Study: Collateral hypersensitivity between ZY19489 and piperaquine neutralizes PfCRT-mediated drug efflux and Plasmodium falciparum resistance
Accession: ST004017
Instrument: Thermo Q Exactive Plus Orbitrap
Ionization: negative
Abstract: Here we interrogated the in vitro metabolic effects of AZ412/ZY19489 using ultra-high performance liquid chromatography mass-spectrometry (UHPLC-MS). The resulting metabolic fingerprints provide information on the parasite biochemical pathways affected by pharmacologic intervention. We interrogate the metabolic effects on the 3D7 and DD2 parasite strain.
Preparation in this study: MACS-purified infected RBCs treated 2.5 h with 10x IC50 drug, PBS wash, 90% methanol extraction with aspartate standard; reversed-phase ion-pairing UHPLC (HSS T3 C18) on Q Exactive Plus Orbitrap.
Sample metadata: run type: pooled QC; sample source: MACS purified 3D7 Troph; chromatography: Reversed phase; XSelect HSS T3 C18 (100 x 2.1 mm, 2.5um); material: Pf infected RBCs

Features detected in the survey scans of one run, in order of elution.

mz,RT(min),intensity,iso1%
935.229,18.95,8.6e4,54
427.356,18.95,7.2e4,-
328.251,18.95,7.2e4,-
346.242,18.95,6.9e4,-
404.301,18.95,6.2e4,-
375.280,18.96,3.7e5,20
257.188,18.96,3.6e5,14
281.188,18.96,1.7e5,-
420.277,18.96,1.6e5,26
354.267,18.96,9.0e4,-
422.293,18.96,7.9e4,-
451.320,18.96,7.0e4,-
382.262,18.96,6.4e4,-
384.314,18.96,5.6e4,-
554.383,18.96,5.6e4,-
316.909,18.97,2.1e5,-
390.250,18.97,1.4e5,-
320.903,18.97,1.4e5,-
289.167,18.97,1.4e5,-
293.165,18.97,1.2e5,-
344.209,18.97,9.7e4,-
372.277,18.97,8.3e4,-
411.325,18.97,7.6e4,-
318.230,18.97,7.2e4,-
426.325,18.97,7.0e4,-
389.253,18.97,5.6e4,-
596.431,18.97,5.4e4,-
301.214,18.98,4.8e5,17
370.261,18.98,3.4e5,23
318.906,18.98,2.8e5,-
395.293,18.98,2.6e5,26
383.293,18.98,1.5e5,-
441.335,18.98,1.2e5,29
280.157,18.98,9.9e4,-
477.179,18.98,9.8e4,-
452.304,18.98,8.7e4,-
352.251,18.98,7.2e4,-
305.175,18.98,6.7e4,-
400.309,18.98,5.3e4,-
370.225,18.98,4.0e5,22
533.435,18.98,9.1e4,-
535.450,18.98,7.5e4,-
277.170,18.98,5.7e4,-
356.282,18.98,5.3e4,-
429.299,18.99,1.8e5,25
412.272,18.99,1.0e5,-
483.419,18.99,7.6e4,-
406.244,18.99,7.2e4,-
382.309,18.99,5.9e4,-
453.372,19.00,3.8e5,30
424.309,19.00,1.7e5,29
305.050,19.00,8.8e4,-
437.340,19.00,6.4e4,-
393.351,19.01,2.0e5,30
303.194,19.01,1.4e5,-
387.252,19.01,5.8e4,-
292.204,19.01,5.7e4,-
265.193,19.01,5.4e4,-
255.173,19.02,1.4e5,-
309.172,19.02,6.4e4,-
318.185,19.03,2.7e5,20
509.362,19.03,2.0e5,28
387.325,19.03,1.2e5,23
388.247,19.03,7.5e4,-
470.398,19.03,5.7e4,-
426.344,19.03,5.4e4,-
293.188,19.04,2.1e5,17
353.319,19.04,1.3e5,-
484.378,19.04,1.1e5,29
565.425,19.04,8.1e4,-
269.141,19.04,7.2e4,-
310.277,19.04,6.4e4,-
393.241,19.04,6.1e4,-
370.309,19.04,5.8e4,-
387.237,19.05,2.0e5,16
386.329,19.05,1.1e5,-
388.234,19.06,4.7e5,15
315.183,19.06,7.0e4,-
497.398,19.06,6.5e4,-
283.156,19.06,6.2e4,-
443.387,19.06,5.4e4,-
357.241,19.07,5.4e5,18
283.176,19.07,1.1e5,-
340.287,19.07,9.8e4,-
413.340,19.07,9.5e4,-
254.214,19.07,7.5e4,-
471.382,19.07,7.0e4,-
333.197,19.07,6.6e4,-
329.177,19.07,5.4e4,-
327.230,19.08,3.5e5,18
376.236,19.08,1.3e5,-
262.146,19.08,9.2e4,-
309.183,19.08,8.4e4,-
335.171,19.08,7.3e4,-
388.198,19.08,6.5e4,-
414.299,19.08,5.9e4,-
352.191,19.08,5.3e4,-
251.214,19.09,2.5e5,17
291.186,19.09,1.5e5,-
298.167,19.09,1.4e5,-
304.214,19.09,1.0e5,-
345.277,19.09,7.2e4,-
297.149,19.09,5.4e4,-
445.189,19.10,4.1e5,26
366.303,19.10,3.7e5,20
461.184,19.10,7.3e4,-
487.257,19.10,6.1e4,-
361.228,19.10,5.7e4,-
308.261,19.11,2.0e5,20
525.393,19.11,1.4e5,27
304.170,19.11,1.1e5,-
267.209,19.11,8.5e4,-
526.424,19.11,5.7e4,-
440.124,19.11,5.4e4,-
469.330,19.12,2.7e5,25
324.181,19.12,2.2e5,-
278.154,19.12,1.3e5,-
511.377,19.12,1.2e5,26
495.382,19.12,6.3e4,-
338.272,19.13,4.3e5,20
255.209,19.13,2.5e5,-
308.188,19.13,1.8e5,-
338.166,19.13,1.4e5,-
267.172,19.13,1.0e5,-
490.266,19.13,8.4e4,-
524.409,19.13,8.1e4,-
498.393,19.13,7.9e4,-
467.162,19.13,7.9e4,-
527.408,19.13,5.4e4,-
335.212,19.14,5.2e5,17
347.206,19.14,5.0e5,12
250.218,19.14,1.6e5,-
271.204,19.14,1.3e5,-
542.419,19.14,1.2e5,29
471.262,19.14,9.6e4,-
541.388,19.14,8.8e4,-
376.194,19.14,6.5e4,-
362.231,19.14,6.4e4,-
346.209,19.14,6.1e4,-
297.172,19.14,6.0e4,-
444.297,19.14,5.5e4,-
334.251,19.15,5.4e5,23
553.388,19.15,4.5e5,29
397.309,19.15,2.7e5,27
415.356,19.15,1.6e5,-
539.372,19.15,9.5e4,-
369.249,19.15,5.8e4,-
400.291,19.15,5.5e4,-
372.221,19.16,4.8e5,15
415.232,19.16,3.0e5,14
621.415,19.16,1.5e5,33
537.356,19.16,1.2e5,38
371.225,19.16,9.8e4,-
935.229,19.16,9.3e4,45
420.224,19.16,6.5e4,-
591.404,19.16,5.3e4,-
406.192,19.17,1.7e5,-
392.207,19.17,1.5e5,-
346.180,19.17,1.4e5,-
317.201,19.17,9.4e4,-
566.420,19.17,7.5e4,-
357.314,19.17,7.1e4,-
335.199,19.17,6.4e4,-
318.193,19.17,5.3e4,-
357.277,19.18,1.8e5,22
610.446,19.18,6.9e4,-
327.266,19.18,6.3e4,-
294.172,19.19,5.0e5,17
434.312,19.19,1.4e5,-
313.167,19.19,1.0e5,-
479.387,19.19,7.7e4,-
305.202,19.19,7.2e4,-
367.225,19.19,7.0e4,-
433.315,19.19,6.8e4,-
319.217,19.20,3.5e5,18
365.246,19.20,2.8e5,22
411.241,19.21,1.9e5,25
389.246,19.21,1.1e5,-
362.256,19.21,1.0e5,-
283.240,19.21,8.5e4,-
356.282,19.21,7.9e4,-
346.261,19.22,2.7e5,20
373.313,19.22,2.5e5,19
418.317,19.22,1.8e5,-
408.280,19.22,1.7e5,-
394.295,19.22,1.2e5,-
417.320,19.22,9.7e4,-
397.236,19.22,5.2e4,-
395.329,19.23,1.9e5,25
526.461,19.23,1.0e5,-
281.177,19.24,2.2e5,18
309.256,19.24,2.1e5,-
332.245,19.25,2.8e5,21
341.319,19.25,1.9e5,-
380.209,19.25,1.6e5,-
341.198,19.25,1.1e5,-
391.275,19.25,9.1e4,-
541.461,19.25,9.0e4,-
336.196,19.25,7.1e4,-
295.156,19.25,6.9e4,-
353.210,19.25,5.6e4,-
360.202,19.26,1.9e5,-
264.138,19.26,1.9e5,-
455.315,19.26,1.5e5,-
579.513,19.26,1.3e5,39
385.236,19.26,1.1e5,-
384.313,19.26,9.2e4,-
359.206,19.26,8.7e4,-
483.346,19.26,8.2e4,-
416.323,19.26,6.7e4,-
335.170,19.26,6.2e4,-
535.377,19.26,5.8e4,-
323.199,19.26,5.8e4,-
593.492,19.26,5.6e4,-
493.367,19.27,1.8e5,34
521.398,19.27,1.3e5,-
375.207,19.27,8.5e4,-
283.204,19.27,8.4e4,-
406.244,19.27,8.4e4,-
332.183,19.27,8.3e4,-
269.140,19.27,6.5e4,-
382.309,19.27,6.3e4,-
336.303,19.27,5.5e4,-
578.419,19.27,5.2e4,-
353.282,19.28,3.9e5,21
302.190,19.28,3.5e5,34
399.252,19.28,3.1e5,20
330.185,19.28,1.6e5,-
359.212,19.28,1.2e5,-
275.188,19.28,1.0e5,-
537.393,19.28,1.0e5,-
408.313,19.28,1.0e5,-
798.726,19.28,1.0e5,88
521.361,19.28,9.3e4,-
550.388,19.28,6.8e4,-
279.172,19.28,6.3e4,-
381.314,19.28,5.6e4,-
412.272,19.29,5.3e5,23
323.235,19.29,2.7e5,22
509.398,19.29,2.1e5,-
320.201,19.29,1.2e5,-
523.377,19.29,1.0e5,-
471.346,19.29,8.6e4,-
388.228,19.29,7.3e4,-
402.251,19.29,5.5e4,-
283.212,19.30,3.8e5,-
314.235,19.30,3.2e5,21
304.157,19.30,6.8e4,-
460.031,19.31,1.6e5,-
343.225,19.31,1.1e5,-
394.225,19.31,1.1e5,-
522.357,19.31,7.7e4,-
579.404,19.31,7.6e4,-
253.145,19.31,5.9e4,-
380.246,19.32,5.2e5,23
402.008,19.32,4.7e5,-
345.241,19.32,3.2e5,14
385.309,19.32,3.2e5,23
316.250,19.32,3.2e5,19
339.303,19.32,3.0e5,22
376.235,19.32,2.5e5,22
288.219,19.32,2.0e5,-
352.191,19.32,1.3e5,-
390.213,19.32,1.1e5,-
391.979,19.32,9.6e4,-
563.409,19.32,8.1e4,-
389.217,19.32,6.2e4,-
355.253,19.32,5.9e4,-
577.425,19.32,5.6e4,-
593.419,19.32,5.5e4,-
407.257,19.33,2.9e5,22
279.209,19.33,2.6e5,19
316.170,19.33,1.4e5,-
375.251,19.33,1.2e5,-
333.178,19.33,1.2e5,-
526.388,19.33,9.3e4,-
303.230,19.33,8.6e4,-
591.404,19.33,7.1e4,-
481.403,19.33,6.0e4,-
323.272,19.33,5.8e4,-
595.399,19.33,5.7e4,-
577.388,19.33,5.4e4,-
552.403,19.33,5.2e4,-
286.203,19.34,5.2e5,16
335.212,19.34,4.9e5,13
331.181,19.34,4.0e5,-
311.976,19.34,1.2e5,-
596.430,19.34,1.1e5,-
592.398,19.34,7.9e4,-
484.377,19.34,7.8e4,-
367.233,19.34,7.4e4,-
333.256,19.34,6.0e4,-
355.225,19.35,5.3e5,19
375.280,19.35,4.9e5,20
401.216,19.35,3.1e5,-
318.230,19.35,2.5e5,17
362.218,19.35,2.4e5,-
372.241,19.35,1.8e5,26
251.177,19.35,1.5e5,-
378.191,19.35,7.5e4,-
406.192,19.35,7.3e4,-
266.165,19.35,5.8e4,-
566.456,19.35,5.7e4,-
346.180,19.35,5.6e4,-
280.229,19.35,5.6e4,-
329.154,19.35,5.4e4,-
372.221,19.36,1.9e5,-
285.219,19.36,1.7e5,-
315.194,19.36,1.3e5,-
361.221,19.36,1.1e5,-
457.403,19.36,1.0e5,-
358.206,19.36,9.2e4,-
346.204,19.36,8.1e4,-
368.209,19.36,6.9e4,-
430.205,19.36,6.5e4,-
267.161,19.36,5.6e4,-
366.230,19.37,3.1e5,-
309.172,19.37,2.7e5,18
381.241,19.37,1.3e5,-
467.351,19.37,6.7e4,-
413.340,19.38,1.4e5,-
345.196,19.38,1.0e5,-
311.272,19.38,6.6e4,-
387.305,19.38,5.9e4,-
255.172,19.38,5.7e4,-
318.193,19.38,5.7e4,-
652.602,19.38,5.4e4,-
372.260,19.38,5.2e4,-
423.324,19.39,2.8e5,26
346.225,19.39,1.6e5,-
455.387,19.39,8.1e4,-
645.462,19.39,6.7e4,-
358.261,19.39,6.7e4,-
373.313,19.40,2.8e5,15
418.317,19.40,2.8e5,25
313.251,19.40,2.4e5,19
349.228,19.40,2.0e5,-
332.272,19.40,1.3e5,-
622.519,19.40,8.3e4,-
351.225,19.40,6.6e4,-
408.280,19.41,1.6e5,-
417.320,19.41,1.3e5,-
394.295,19.41,1.2e5,-
313.167,19.41,5.7e4,-
459.271,19.42,4.0e5,25
458.275,19.42,2.2e5,-
702.520,19.42,2.0e5,45
575.420,19.42,1.5e5,31
411.263,19.42,1.4e5,-
659.478,19.42,7.1e4,-
661.566,19.42,7.1e4,-
394.273,19.42,6.0e4,-
524.231,19.42,6.0e4,-
482.283,19.42,5.6e4,-
435.250,19.42,5.3e4,-
373.264,19.42,2.8e5,30
697.541,19.42,1.4e5,-
337.288,19.42,1.1e5,-
480.218,19.42,1.0e5,-
401.267,19.42,1.0e5,-
290.177,19.42,9.3e4,-
414.299,19.42,6.7e4,-
467.231,19.42,6.5e4,-
375.243,19.42,6.0e4,-
473.235,19.42,5.6e4,-
330.249,19.42,5.3e4,-
388.227,19.42,5.2e4,-
268.229,19.43,1.4e5,-
596.539,19.43,1.4e5,38
636.462,19.43,1.1e5,-
400.283,19.43,6.5e4,-
382.186,19.43,6.3e4,-
297.219,19.44,5.2e5,18
319.217,19.44,4.3e5,10
315.266,19.44,3.4e5,21
283.240,19.44,2.5e5,19
690.368,19.44,1.0e5,42
426.250,19.44,9.0e4,-
347.212,19.44,8.4e4,-
344.260,19.44,7.9e4,-
623.441,19.44,7.8e4,-
510.393,19.44,7.2e4,-
582.487,19.44,7.2e4,-
277.145,19.44,6.3e4,-
559.377,19.44,6.1e4,-
555.298,19.44,5.9e4,-
345.155,19.44,5.6e4,-
411.324,19.44,5.3e4,-
369.248,19.44,5.3e4,-
305.165,19.45,4.7e5,14
726.498,19.45,3.1e5,40
329.210,19.45,2.9e5,-
449.175,19.45,2.4e5,23
640.352,19.45,2.2e5,33
509.361,19.45,2.2e5,32
448.328,19.45,2.2e5,21
322.276,19.45,1.2e5,-
426.324,19.45,1.1e5,-
447.331,19.45,1.1e5,-
496.341,19.45,1.1e5,-
